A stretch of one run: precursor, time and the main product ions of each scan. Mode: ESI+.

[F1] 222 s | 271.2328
strong (>30%): 91.0513 93.0684 95.0841 105.0709 107.0870 109.0999 121.1029 133.1011 135.1209 217.1942
medium (5-30%): 97.0639 119.0902 123.1123 147.1202 161.1263 163.1419 175.1593 235.2047

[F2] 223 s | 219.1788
strong (>30%): 105.0694 119.0858 131.0853 144.0936 145.1010 158.1102 159.1166 173.1343
medium (5-30%): 91.0523 95.0847 107.0849 117.0709 120.0891 129.0704 130.0788 132.0886 133.1008 143.0880 146.1068 147.1166 171.1166 174.1367 201.1640
weak (<5%): 118.0724 121.1004 128.0579 156.0974 160.1230

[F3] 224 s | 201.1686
strong (>30%): 105.0685 117.0687 131.0842 173.1344
medium (5-30%): 91.0514 95.0835 107.0854 111.0413 115.0552 118.0739 119.0879 125.0556 128.0611 129.0692 130.0799 132.0840 143.0841 144.0898 145.1021 146.1059 157.0960 158.1075 159.1170 171.1157 174.1322
weak (<5%): 93.0729 98.0656 135.0843

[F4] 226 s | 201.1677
strong (>30%): 91.0541 119.0866 131.0864 145.1001
medium (5-30%): 95.0715 105.0710 107.0841 111.0477 115.0537 117.0716 125.0615 129.0690 130.0783 132.0897 143.0874 144.0924 146.1089 147.1172 156.0955 157.1024 158.1096 159.1166 171.1202 173.1311 201.1661
weak (<5%): 133.0976 160.1006

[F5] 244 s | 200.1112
strong (>30%): 109.0523 145.1025
medium (5-30%): 105.0696 106.0647 107.0714 108.0435 110.0545 117.0692 119.0869 130.0800 131.0860 143.0861 144.0954 159.1190 200.1103
weak (<5%): 91.0560 128.0647 146.1043 157.0963 158.1070 160.1195 168.0584 173.1378 182.0970 184.0754 185.0808

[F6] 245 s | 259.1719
strong (>30%): 145.1025
medium (5-30%): 91.0500 105.0702 115.0574 117.0744 118.0710 119.0875 128.0616 129.0689 130.0793 143.0836 144.0937 146.1071 159.1184 160.1220
weak (<5%): 120.0928 131.0847 133.1071 141.0725 158.1131

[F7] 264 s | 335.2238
strong (>30%): 117.0202 148.0386 333.2119

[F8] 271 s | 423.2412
strong (>30%): 91.0553 254.2435 257.1139 351.1797 405.1558 406.1950

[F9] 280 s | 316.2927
strong (>30%): 280.2660 298.2751
medium (5-30%): 91.0502 93.0666 94.0607 95.0823 105.0679 107.0844 109.1004 250.2576 251.2552 262.2555 263.2580 268.2643 281.2704 299.2790
weak (<5%): 121.0971 123.1174 140.1119 196.2088 233.2242 236.2447 238.2537 252.2655 253.2759 260.2444 269.2690 282.2632

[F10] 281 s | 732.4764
strong (>30%): 142.1229
medium (5-30%): 97.0656 98.0938 99.0428 125.0595 129.0886 143.1243 160.1350 197.0933 201.0877 225.0978 298.2693 316.2846 449.2122
weak (<5%): 101.0596 113.0545 120.0807 145.0928 156.0845 157.0941 189.1107 199.0763 237.1303 243.1030 280.2608 317.2801 471.2358 573.3323

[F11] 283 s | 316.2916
strong (>30%): 280.2656 298.2755
medium (5-30%): 91.0508 93.0670 95.0831 105.0680 107.0872 109.1008 121.1032 250.2540 252.2710 262.2526 268.2690 281.2692 299.2728 316.2910
weak (<5%): 96.0800 100.0725 108.0801 112.0775 131.0869 133.0964 155.1036 226.2545 238.2545 246.2279 263.2475 282.2715

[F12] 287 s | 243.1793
strong (>30%): 91.0527 115.0546 117.0691 128.0626 129.0694 141.0703
medium (5-30%): 103.0524 105.0694 107.0499 116.0616 118.0720 130.0753 131.0776 132.0585 142.0779 143.0864 144.0616 145.0677 146.0726 153.0710 154.0763 155.0680 158.0709 159.0811 165.0677 167.0875 171.0840 243.1797

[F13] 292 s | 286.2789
strong (>30%): 226.2548
medium (5-30%): 152.0518 227.2598 243.2358 268.2620 269.2638
weak (<5%): 270.2487

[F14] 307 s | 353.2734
strong (>30%): 261.2232
medium (5-30%): 91.0509 93.0681 95.0849 105.0692 107.0879 109.1014 121.1010 131.0889 133.1053 135.1165 145.0992 149.1332 243.2094 244.2180 262.2278 334.3120 335.2611
weak (<5%): 97.0945 117.0704 119.0859 123.1212 163.0364 173.1280 187.1498 263.2243 279.2258 281.2092

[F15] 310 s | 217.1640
strong (>30%): 146.0748 161.0983
medium (5-30%): 105.0697 119.0855 121.0650 128.0624 131.0535 133.1022 135.0819 143.0871 145.0661 147.0780 159.0837 160.0902 162.1011
weak (<5%): 91.0532 117.0701 173.0986 175.1121

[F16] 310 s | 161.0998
strong (>30%): 105.0694 117.0662 131.0503 146.0743
medium (5-30%): 91.0517 103.0534 106.0786 107.0498 115.0569 118.0741 121.0639 128.0638 129.0739 132.0566 133.0994 145.0662 147.0788 159.0782 161.0962

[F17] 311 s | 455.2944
strong (>30%): 313.2765
medium (5-30%): 187.0471 239.1416 239.2299 257.2468 282.2842 291.1913 314.2821 337.2797
weak (<5%): 95.0910 98.9797 109.1047 121.1003 123.1085 147.1090 155.0146 157.1136 192.0798 207.1300 219.1115 240.1515 283.2787 338.2563 371.1585 392.3221

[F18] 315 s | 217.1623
strong (>30%): 146.0750 161.0973
medium (5-30%): 105.0694 106.0762 107.0529 119.0835 121.0648 128.0642 133.1000 135.0789 142.0812 145.0662 147.0732 156.0956 159.0805 160.0857 162.0992 175.1050 187.1115
weak (<5%): 91.0532 115.0538 127.0481 131.0731 132.0690 144.0953

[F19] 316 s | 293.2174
strong (>30%): 91.0527 93.0692 105.0696 107.0521 119.0856 149.0972 275.2033
medium (5-30%): 95.0810 106.0731 108.0543 109.0989 115.0554 117.0702 118.0762 121.0991 123.0835 125.0955 129.0698 131.0860 133.1012 135.0840 145.1009 147.1159 150.0997 163.1131 247.2032 276.2036
weak (<5%): 159.1134

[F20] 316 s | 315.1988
strong (>30%): 315.1962
medium (5-30%): 107.0830 172.9752 187.0329 207.0342 277.2145
weak (<5%): 105.0766 119.0900 225.0460

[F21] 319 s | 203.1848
strong (>30%): 105.0695 119.0859 147.1180
medium (5-30%): 91.0526 93.0659 95.0842 106.0742 107.0855 109.1014 117.0700 131.0862 133.1016 148.1241
weak (<5%): 96.0872 103.0539 108.0882 110.1038 118.0796 120.0897 121.1023 145.1017 159.1180 160.1214 161.1396 203.1814

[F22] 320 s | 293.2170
strong (>30%): 91.0522 93.0712 105.0689 107.0497 117.0684 119.0880 275.2045
medium (5-30%): 92.0561 94.0671 95.0841 97.1002 103.0593 108.0482 109.0992 121.0890 131.0869 133.1047 135.0814 143.0881 145.0990 147.1139 149.0977 159.1123 229.2021 233.1622 257.1895 258.1958 276.2071

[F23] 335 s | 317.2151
strong (>30%): 317.2122
medium (5-30%): 197.0849 275.0951

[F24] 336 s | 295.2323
strong (>30%): 91.0530 93.0685 95.0488 105.0693 107.0853 119.0863 133.1004 165.1296 277.2190
medium (5-30%): 96.0544 106.0740 108.0868 109.0760 111.0816 117.0694 121.0967 125.0953 129.0698 131.0860 145.1027 147.1179 151.1124 161.1311 231.2059 249.2239 250.2278 259.2056 278.2209

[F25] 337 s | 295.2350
strong (>30%): 93.0680 95.0494 105.0694 107.0848 109.0704 119.0861 165.1254 249.2218 277.2184
medium (5-30%): 91.0520 97.0633 117.0666 120.0875 123.0854 125.0961 129.0701 131.0874 133.0998 143.0864 147.1184 151.1122 161.1293 179.1452 193.1578 231.2107 241.1967 259.2068 278.2191

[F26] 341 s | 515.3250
strong (>30%): 94.0731 121.1029 124.1026 198.1245 237.1599 239.2358 254.1500 301.6971 317.2050 318.2235 339.2932 341.2776 457.1452 482.2802 513.3381

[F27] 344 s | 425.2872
strong (>30%): 112.9997 313.2772
medium (5-30%): 93.0717 95.0828 97.0282 99.0434 107.0878 109.0335 121.0994 123.1148 127.0364 133.1058 143.0861 161.1320 169.0275 245.2233 263.2392 314.2772 331.2777
weak (<5%): 119.0875 131.0070 159.1155 221.2061 237.1610 264.2488 315.2407 335.2755 401.2994

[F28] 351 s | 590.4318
strong (>30%): 121.0627 247.2106 248.2125 291.2312
medium (5-30%): 89.0577 103.0380 104.0585 107.0434 119.0844 135.0831 147.0826 163.1248 165.0959 207.1122 245.1910 261.2216 269.1336 273.2170 275.2332 289.2507 292.2321 293.2363 319.2210 359.2137 447.2579 587.2952 588.3293 588.4376

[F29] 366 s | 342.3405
strong (>30%): 283.2639
medium (5-30%): 284.2694
weak (<5%): 240.2648

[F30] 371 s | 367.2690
strong (>30%): 105.0694 309.2810
medium (5-30%): 93.0694 95.0852 107.0869 109.1010 119.0857 121.0963 129.0731 131.0896 132.0867 133.1001 142.0796 143.0878 144.0865 145.0993 157.1012 169.1019 171.1172 173.1275 183.1178 185.1363 194.1078 197.1354 207.1188 209.1374 223.1496 310.2842

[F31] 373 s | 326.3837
strong (>30%): 326.3807
medium (5-30%): 186.2234
weak (<5%): 98.9825 184.2083 187.2280

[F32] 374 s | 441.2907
strong (>30%): 97.0261 98.9833 340.3266 341.3114
medium (5-30%): 93.0648 95.0814 97.1023 98.0284 107.0862 109.0246 109.0966 111.1212 121.1016 127.0401 133.1014 155.0135 169.0545 238.2262 249.2878 267.2771 268.2561 283.2691 301.2996 342.3073 343.3153 439.2171

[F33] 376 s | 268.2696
strong (>30%): 226.2550
medium (5-30%): 184.2038 227.2553
weak (<5%): 212.2067

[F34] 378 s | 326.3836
strong (>30%): 326.3810
medium (5-30%): 186.2238
weak (<5%): 128.9863 187.2204

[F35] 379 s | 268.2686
strong (>30%): 226.2538
medium (5-30%): 182.0989 196.1117 227.2572
weak (<5%): 97.1023 107.0698 118.0639 128.1448 156.0825 158.0959 167.0766 168.0755 170.0975 170.1882 183.1003 210.1310 214.1703 266.2006

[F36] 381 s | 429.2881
strong (>30%): 97.0273
medium (5-30%): 48.0322 95.0830 97.1004 98.0268 99.0419 109.0282 109.1006 127.0406 311.2974 312.2967
weak (<5%): 123.1157 128.0517 244.2217 265.1329 371.2154

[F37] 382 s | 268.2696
strong (>30%): 226.2548
medium (5-30%): 182.0999 227.2586
weak (<5%): 97.0991 111.1183 128.1433 142.1602 156.1757 168.0822 170.1911 184.2048 196.1160

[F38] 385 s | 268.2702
strong (>30%): 226.2550
medium (5-30%): 97.0985 227.2594
weak (<5%): 170.1954

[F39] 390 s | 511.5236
strong (>30%): 256.2651 314.2151
medium (5-30%): 257.2684 315.2216 369.3371
weak (<5%): 96.0912 109.1019 157.1086 168.1053 199.1434 259.1734 299.1897 338.3494 370.3423 449.3932 507.3394 508.3872 509.4236

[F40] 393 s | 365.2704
strong (>30%): 263.2068
medium (5-30%): 108.0883 264.2104 306.2665 363.3694 365.2671
weak (<5%): 347.2604

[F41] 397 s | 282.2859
strong (>30%): 240.2699
medium (5-30%): 241.2749 282.2820
weak (<5%): 97.1001 170.1901 184.2098 198.2232

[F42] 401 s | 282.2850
strong (>30%): 240.2704
medium (5-30%): 128.1430 142.1615 212.2026 241.2760 282.2850
weak (<5%): 111.1146 114.1323 170.1947 198.2166

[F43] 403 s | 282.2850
strong (>30%): 240.2706
medium (5-30%): 198.2235 241.2745 282.2824
weak (<5%): 97.1000 142.1582 156.1731 184.2094 226.2212

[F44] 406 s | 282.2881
strong (>30%): 240.2706
medium (5-30%): 241.2741
weak (<5%): 97.0998 170.1918 184.2057 198.2205 226.2191

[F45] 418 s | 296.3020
strong (>30%): 254.2861
medium (5-30%): 255.2903
weak (<5%): 97.0991 198.2215 212.2349 240.2335

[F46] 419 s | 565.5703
strong (>30%): 270.2820 296.2962
medium (5-30%): 254.2870 271.2880 297.2967 368.3523 562.4402
weak (<5%): 105.0674 107.0879 114.1283 119.0912 123.1052 137.0581 143.0859 145.0983 149.1343 201.1603 226.2205 240.2500 255.2890 286.1800 287.1730 298.3144 311.2994 369.3568 544.3192 561.4347 563.4322

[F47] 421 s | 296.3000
strong (>30%): 254.2838
medium (5-30%): 255.2894
weak (<5%): 212.2360

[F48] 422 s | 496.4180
strong (>30%): 496.4142
medium (5-30%): 494.3995
weak (<5%): 128.0684 131.0870 135.1040 194.1166 206.1216 220.1347 222.1346 236.1264 493.3999

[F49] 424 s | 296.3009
strong (>30%): 254.2852
medium (5-30%): 255.2889
weak (<5%): 97.0989 111.1231 170.1881 184.2032 198.2195 212.2394 226.2204 240.2300

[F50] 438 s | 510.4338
strong (>30%): 508.7214
medium (5-30%): 194.2372 206.2450
weak (<5%): 207.2479 220.2672

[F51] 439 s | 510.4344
strong (>30%): 508.7222
medium (5-30%): 194.2379 206.2449
weak (<5%): 180.2128 207.2486

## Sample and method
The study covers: Solanum lycopersicum, Capsicum annuum, Solanum umbelliferum
Mass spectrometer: micrOTOF-Q II
Material: stem
Extract: ethyl acetate:methanol:water 2:2:1
Project: 3D Nightshades MTQ
Keywords: Plant, Metabolomics, Untargeted Metabolomics, GNPS, Nightshade
Repository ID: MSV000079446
